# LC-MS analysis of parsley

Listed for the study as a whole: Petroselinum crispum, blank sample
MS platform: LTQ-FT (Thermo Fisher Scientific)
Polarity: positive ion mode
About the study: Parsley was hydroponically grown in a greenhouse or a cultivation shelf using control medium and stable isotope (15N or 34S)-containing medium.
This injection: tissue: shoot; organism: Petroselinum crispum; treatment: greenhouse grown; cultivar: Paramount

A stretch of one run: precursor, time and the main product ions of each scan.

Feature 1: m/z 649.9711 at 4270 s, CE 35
LARGE [> 20 %]: 271.2174 373.4388 425.2862 437.2059 438.3036 453.2327 519.1894 520.1998 606.4528 631.1923 632.1923
SMALL [≤ 20 %]: 223.2566 272.3349 289.7419 317.3521 328.1635 341.1656 342.1722 374.2507 375.0912 388.4656 391.3340 400.0295 418.4822 422.1520 423.1819 452.2632 465.3889 505.2449 549.1144 561.2416 575.3274 603.9022 615.0306 617.4033 618.7977

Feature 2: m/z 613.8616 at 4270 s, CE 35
LARGE [> 20 %]: 365.2885 479.2360 483.3343 495.7244 539.3629 577.6520 581.2836 586.8220 595.1404 596.1924
SMALL [≤ 20 %]: 250.0024 266.8980 295.2514 368.2534 379.4045 383.3829 405.2897 409.1487 421.4540 441.2004 451.3365 493.3266 500.1052 507.1726 525.0469 535.9620 555.0303 555.7169 565.8433 567.0297 576.8974 579.3990 580.4665 582.4228 596.7989 598.4131

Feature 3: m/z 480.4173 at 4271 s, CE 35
LARGE [> 20 %]: 299.2623 420.1723 423.3882 434.2280 444.9870 452.2313 462.3468 463.1079
SMALL [≤ 20 %]: 191.2317 194.1581 202.9661 226.2766 227.0230 249.1961 266.9120 291.1387 296.1293 298.0874 305.1759 306.2810 320.2514 322.3540 323.3101 336.3061 350.4043 361.7145 376.0838 399.2567 406.8091 408.2684 421.2664 422.7398 432.1474 436.3296 471.4607 478.4732

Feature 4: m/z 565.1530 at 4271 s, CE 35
LARGE [> 20 %]: 271.0195 433.1231
SMALL [≤ 20 %]: 400.2686 401.2964 403.2094 546.2822 547.2559

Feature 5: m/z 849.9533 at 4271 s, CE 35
LARGE [> 20 %]: 271.0514 395.2173 455.2873 513.4876 527.2531 534.7902 550.5322 565.3970 572.0970 578.4669 623.3600 673.3553 688.3833 703.1385 715.9000 730.3422 752.5716 761.0800 805.1940 831.2136 832.5356
SMALL [≤ 20 %]: 339.2125 393.4147 494.2195 509.5579 523.1455 535.5606 543.2955 558.5337 666.1230 669.5727 684.9195 687.2324 704.4316 830.6115

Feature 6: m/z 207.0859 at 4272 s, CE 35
LARGE [> 20 %]: 128.8586 133.0302 145.0478 146.9807 150.9946 189.0537
SMALL [≤ 20 %]: 68.9253 82.9201 88.9951 98.8788 110.8960 122.0826 123.0434 149.0398 161.1731 164.9994 171.0258 176.0362 177.0636 178.9578 191.0667 192.0352 197.9601

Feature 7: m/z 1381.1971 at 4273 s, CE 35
LARGE [> 20 %]: 1218.4419

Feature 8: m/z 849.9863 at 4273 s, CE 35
LARGE [> 20 %]: 266.9695 298.1371 309.8122 312.3141 319.3875 371.3063 468.1263 468.9726 487.0782 495.3788 517.5223 526.6193 539.4780 566.4441 569.6237 571.1111 573.3596 665.2374 688.4558 701.1152 705.6216 735.2946 766.2930 769.7640 817.1536 821.6513 831.6757

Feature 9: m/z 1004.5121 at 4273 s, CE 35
LARGE [> 20 %]: 317.9675 367.0632 432.0102 508.3845 586.5364 695.4068 713.2919 718.2931 824.0186 842.4594 858.4777 946.6335 986.0559
SMALL [≤ 20 %]: 454.2000 773.8697 916.5695 960.6315

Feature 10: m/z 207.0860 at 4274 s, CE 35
LARGE [> 20 %]: 128.9471 132.9779 145.0185 147.0091 151.0139 188.9542
SMALL [≤ 20 %]: 68.9335 82.9740 88.9627 98.9333 100.9459 111.0036 119.0158 122.0168 122.8725 149.1100 161.0565 163.0945 164.9989 175.0731 176.0069 177.0563 179.0991 191.0865 191.9400

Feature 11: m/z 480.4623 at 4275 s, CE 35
LARGE [> 20 %]: 422.4391 423.1834 462.2632 463.2845
SMALL [≤ 20 %]: 193.8242 195.9399 198.8641 215.2594 257.2493 281.0836 302.2111 319.1143 331.2266 344.7801 350.4314 353.2609 363.8763 367.1693 372.8763 380.3518 389.7254 392.4615 393.2023 397.3181 399.3962 407.3121 417.2242 420.2444 421.3426 433.9725 444.4137 445.3293 451.2529 452.2232 464.4398 472.0758

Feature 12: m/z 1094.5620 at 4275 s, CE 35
LARGE [> 20 %]: 770.4108 932.4058
SMALL [≤ 20 %]: 649.3995 681.5162 752.4567 794.6908 812.3645 878.4810 896.4863 914.3097 1040.4943 1058.5283

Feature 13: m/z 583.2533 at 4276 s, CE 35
LARGE [> 20 %]: 402.1965 565.2573
SMALL [≤ 20 %]: 280.1058 304.0892 319.1661 342.2634 343.1806 356.2788 358.2809 366.2285 374.2687 384.2171 387.2911 403.2146 404.3553 509.5352 510.4396 511.4191 521.3402 522.3339 523.4084 524.4106 539.3426 547.2670 555.3329 556.3782 566.4284 567.3486 568.3448

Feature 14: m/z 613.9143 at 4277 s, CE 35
LARGE [> 20 %]: 255.0227 308.3524 541.2393 553.3981 581.2122 595.3790 596.2692
SMALL [≤ 20 %]: 197.9308 208.8985 219.9405 296.1567 311.2450 353.1075 367.2884 382.4230 393.2938 396.9626 400.3007 413.1872 429.3618 440.2120 441.3928 446.2890 452.2108 479.3760 480.2385 524.7905 527.2944 529.5389 538.9140 546.4842 550.5263 552.3370 555.2928 569.9214 583.3516

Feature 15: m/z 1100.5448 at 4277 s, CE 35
LARGE [> 20 %]: 791.4601 938.3733
SMALL [≤ 20 %]: 675.5186 693.4671 773.3682 809.4114 822.3953 857.0883 863.5299 902.3462 920.2867 937.7731 953.2406 971.4196 1016.2876 1028.6729 1064.5062 1082.2826

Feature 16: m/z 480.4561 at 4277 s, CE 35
LARGE [> 20 %]: 422.7083 423.3269 436.7863 462.3078 463.3130
SMALL [≤ 20 %]: 155.0938 159.0119 200.8661 241.0260 261.1785 266.8612 272.1472 276.1468 300.0201 308.2918 313.2269 314.0516 320.1935 323.0615 334.2549 346.0527 352.0341 376.7474 378.4232 393.2490 402.1729 403.1572 407.6620 413.2494 415.7914 420.0808 421.2297 424.2095 445.1544 447.2284 466.4987

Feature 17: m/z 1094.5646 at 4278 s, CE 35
LARGE [> 20 %]: 770.3317 932.4091
SMALL [≤ 20 %]: 649.3202 681.2078 794.5463 812.4056 878.4374 896.4115 914.3248 1040.3824 1058.5325 1076.4546

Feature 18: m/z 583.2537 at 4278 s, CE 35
LARGE [> 20 %]: 402.2186 403.2073 566.3934
SMALL [≤ 20 %]: 280.1594 281.2241 304.2625 305.2640 342.3304 343.2571 358.1722 359.3252 366.2812 367.2023 374.1705 384.2715 385.1755 387.2625 404.2969 405.2515 510.1140 511.2860 512.3600 521.3654 522.4021 523.3924 524.3075 538.5905 539.4453 540.3690 548.3542 555.3254 556.3146 565.4961 567.3823 568.3570 569.3210

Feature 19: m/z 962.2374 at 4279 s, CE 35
LARGE [> 20 %]: 381.4525 637.3659 661.5244 678.4647 715.6104 717.4787 749.9975 764.2796 796.8785 829.1240 831.3916 840.2541 917.3391 920.5701
SMALL [≤ 20 %]: 657.8817 799.3588

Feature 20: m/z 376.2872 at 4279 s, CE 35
LARGE [> 20 %]: 340.7726 345.0497 358.2351 359.0116
SMALL [≤ 20 %]: 127.1504 161.9873 166.1322 186.9096 190.0257 192.1836 193.1149 194.7911 213.0408 214.2349 251.0515 263.1989 271.1917 274.0846 289.3546 292.9811 302.2629 304.8755 309.3470 312.6844 316.2390 317.0097 318.1321 318.8626 329.3689 330.2881 330.9814 335.3602 346.0455 348.1885 348.9178 366.8543

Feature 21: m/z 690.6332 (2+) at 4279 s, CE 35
LARGE [> 20 %]: 253.3509 254.4032 297.0189 307.0805 309.0292 314.4775 326.1897 360.3582 420.0118 434.9017 461.5625 471.2897 474.1805 486.3256 529.2050 534.6131 540.9290 549.5759 551.0055 556.5039 568.0286 575.6696 599.9802 601.8401 606.2342 632.9549 637.0920 643.8922 646.2126 648.8945 661.5605 666.3529 672.1065 673.6194 674.4621 1243.5110

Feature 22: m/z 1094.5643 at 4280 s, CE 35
LARGE [> 20 %]: 771.3558 933.4274
SMALL [≤ 20 %]: 333.2988 650.2040 682.7898 753.2891 770.4803 795.2178 813.5110 861.5341 879.6248 897.3610 915.3668 932.3988 1059.5610

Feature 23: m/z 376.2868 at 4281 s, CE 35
LARGE [> 20 %]: 113.0203 125.0759 164.8887 205.1868 221.9280 327.1617 330.3444 331.1926 332.7557 340.7621 347.4091 359.1334 367.9424
SMALL [≤ 20 %]: 106.9157 151.0917 165.8784 183.1633 203.1311 204.0478 210.1792 215.0517 223.0859 229.8766 238.7416 250.0457 272.2270 278.9777 281.0615 285.2684 286.2867 292.0900 298.9639 301.2672 328.2847 335.2053

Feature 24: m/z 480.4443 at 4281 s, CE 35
LARGE [> 20 %]: 419.3744 422.3139 423.2694 438.4842 462.1290 463.2925 466.3996
SMALL [≤ 20 %]: 166.9622 209.1235 223.1727 253.3111 254.2138 267.2184 299.1194 301.2343 309.3107 318.3472 337.1564 340.1208 346.2143 351.2806 365.2906 366.1719 379.2498 384.2500 406.3172 411.3740 421.1986 424.3952 429.0530 433.9907 435.4590 436.2281 442.1588 444.6774 453.5349

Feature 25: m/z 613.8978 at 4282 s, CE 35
LARGE [> 20 %]: 278.2226 363.2307 387.7061 425.3110 428.1308 438.7239 467.2607 479.1831 483.2020 499.3593 567.1992 568.3637 569.2654 581.3082 595.1467
SMALL [≤ 20 %]: 233.0980 236.7704 250.0354 283.0773 351.8283 367.0165 384.9706 396.8387 406.1989 409.1825 427.3947 453.1421 482.3934 535.5150 540.0536 546.5446 551.3676 553.1619 555.3815 577.8856 582.6453

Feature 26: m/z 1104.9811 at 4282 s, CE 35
LARGE [> 20 %]: 341.9977 586.4847 650.2842 743.5829 796.8967 812.5498 925.9935 940.2712 942.4962 957.1178 1004.4648 1014.6364 1084.1898 1087.4318
SMALL [≤ 20 %]: 310.2691 580.5010 811.4917 813.6083 837.6714 870.7500 920.4908 941.6384 979.4224

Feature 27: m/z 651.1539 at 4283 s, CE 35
LARGE [> 20 %]: 271.0615 272.1046 519.0814 520.1188
SMALL [≤ 20 %]: 403.3157 433.9817 475.9937 566.0432 608.3188 633.9438

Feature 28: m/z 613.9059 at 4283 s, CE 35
LARGE [> 20 %]: 269.0820 383.2155 406.3248 420.0478 441.4539 481.2204 553.2935 567.3619 581.3531 595.3387 596.2928
SMALL [≤ 20 %]: 231.0094 248.9200 270.0776 351.1310 352.1053 354.9297 397.2885 404.2158 413.3759 415.4819 425.3857 449.2214 469.4386 471.4873 480.1687 483.0089 484.3568 497.2935 511.5588 532.2289 554.4109 563.2007 575.4502 586.0374 591.8038

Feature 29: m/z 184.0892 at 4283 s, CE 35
LARGE [> 20 %]: 147.9785 165.9449
SMALL [≤ 20 %]: 111.9329 124.1240 138.0522 141.8491 142.9443 156.0479

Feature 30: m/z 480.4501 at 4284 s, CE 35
LARGE [> 20 %]: 349.0096 421.3124 435.2442 436.2733 444.7324 452.4356 462.1106 463.3510 466.3481 470.7787
SMALL [≤ 20 %]: 184.1455 203.2260 241.1330 250.1432 263.1281 266.8119 297.8517 308.9557 311.2004 321.2661 322.2125 335.9707 337.3391 339.1990 341.4170 345.0016 359.2663 365.3384 382.8506 419.2983 422.3571 423.3672 430.7332 448.0971 453.2732 465.4343

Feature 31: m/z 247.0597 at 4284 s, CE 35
LARGE [> 20 %]: 231.9810
SMALL [≤ 20 %]: 216.9712 229.1324

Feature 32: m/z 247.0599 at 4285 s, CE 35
LARGE [> 20 %]: 231.9837
SMALL [≤ 20 %]: 216.9688 228.9629

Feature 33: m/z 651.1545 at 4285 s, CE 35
LARGE [> 20 %]: 271.1384 272.1212 519.0260 520.1168
SMALL [≤ 20 %]: 404.4575 433.2119 434.0051 476.1702 502.2108 565.5821 566.2418 633.4017 634.3572

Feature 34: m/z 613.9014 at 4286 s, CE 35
LARGE [> 20 %]: 260.2162 269.1099 293.0354 297.1283 326.2172 353.4381 355.0925 365.3647 366.9436 379.0726 383.2910 393.2959 405.8097 411.2400 439.2725 441.3013 453.2267 478.2136 491.2910 497.2133 512.7177 525.3668 528.2650 533.4931 540.8689 554.1610 555.3360 560.4510 561.3117 563.3771 570.9457 581.1577 595.4070 596.6179
SMALL [≤ 20 %]: 407.1640 467.4173

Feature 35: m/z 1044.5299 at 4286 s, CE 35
LARGE [> 20 %]: 753.2476 864.3417 882.2115 915.2225 1026.2260
SMALL [≤ 20 %]: 308.1923 327.2578 376.2248 470.0830 475.1355 489.3228 539.5007 557.5070 632.5060 685.1525 717.5320 735.4600 783.7167 789.5974 829.6390 846.2659 879.3557 897.3647 910.3633 915.8636 923.7477 953.8142 958.3427 986.5898 990.0225 1027.0031

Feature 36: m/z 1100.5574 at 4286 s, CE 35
LARGE [> 20 %]: 791.4346 938.3657
SMALL [≤ 20 %]: 595.5303 693.3392 755.3187 773.4827 800.2109 809.2960 809.9313 821.3330 863.2196 902.2587 920.3417 953.3260 971.3188 980.7896 1025.2133 1064.5608 1072.3333 1082.2655

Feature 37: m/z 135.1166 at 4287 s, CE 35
LARGE [> 20 %]: 93.0178 106.9751
SMALL [≤ 20 %]: 79.0078 118.9597

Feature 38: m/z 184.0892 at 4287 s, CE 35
LARGE [> 20 %]: 147.9005 166.0397
SMALL [≤ 20 %]: 69.8834 112.0589 125.0848 129.9788 138.0582 142.9265 156.0457 167.1490 174.8445

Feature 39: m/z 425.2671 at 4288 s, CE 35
LARGE [> 20 %]: 295.1423 307.1859 337.1613 367.2961 389.4431 407.2974
SMALL [≤ 20 %]: 128.9660 169.1357 170.9189 177.1166 181.0000 187.2161 197.0314 213.0994 233.0863 237.0442 238.9256 248.9137 255.1641 265.1956 267.1393 282.0355 293.1872 308.2126 327.2086 335.1306 339.7170 341.1954 357.3401 365.4410 379.2237 383.9744 393.3083 402.7019 408.0751 410.1997

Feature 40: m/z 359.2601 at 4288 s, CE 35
LARGE [> 20 %]: 341.2405
SMALL [≤ 20 %]: 151.0544 161.1408 179.0615 183.0550 227.1382 228.9425 231.0921 265.3279 267.0103 271.0229 296.7316 305.1455 313.0590 323.1678 331.4059 340.1952 350.1885
